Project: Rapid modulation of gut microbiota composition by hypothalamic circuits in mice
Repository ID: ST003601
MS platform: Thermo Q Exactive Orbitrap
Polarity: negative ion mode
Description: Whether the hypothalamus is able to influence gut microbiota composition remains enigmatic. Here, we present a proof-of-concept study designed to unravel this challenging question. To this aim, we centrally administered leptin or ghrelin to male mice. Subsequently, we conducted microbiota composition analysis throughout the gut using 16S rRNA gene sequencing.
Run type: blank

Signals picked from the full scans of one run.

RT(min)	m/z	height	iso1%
4.68	168.859	3.4e4	-
4.68	179.022	3.0e4	-
4.68	224.041	2.4e4	-
4.68	146.022	1.9e4	-
4.74	182.925	5.7e4	-
4.74	178.844	2.5e4	-
4.74	130.089	1.7e4	-
4.79	183.005	1.5e5	-
4.79	119.950	4.4e4	-
4.79	329.153	3.3e4	-
4.79	229.016	3.1e4	-
4.79	182.972	3.1e4	-
4.79	209.068	2.7e4	-
4.79	182.965	2.3e4	-
4.79	134.051	2.2e4	-
4.79	139.917	1.9e4	-
4.79	165.057	1.6e4	-
4.84	91.028	1.5e5	-
4.84	200.932	3.4e4	-
4.84	169.088	2.8e4	-
4.84	228.904	2.8e4	-
4.84	68.014	2.6e4	-
4.84	450.286	2.5e4	-
4.84	91.991	2.3e4	-
4.90	138.032	1.0e5	-
4.90	140.987	9.5e4	-
4.90	189.042	5.3e4	-
4.90	149.989	4.0e4	-
4.90	353.200	3.4e4	-
4.90	191.930	3.3e4	-
4.90	127.005	2.9e4	-
4.90	137.012	2.6e4	-
4.90	180.034	2.6e4	-
4.90	193.088	2.5e4	-
4.90	365.832	2.2e4	-
4.95	140.037	8.1e4	-
4.95	263.891	2.6e4	-
4.95	142.012	2.4e4	-
4.95	86.997	2.4e4	-
4.95	164.000	2.0e4	-
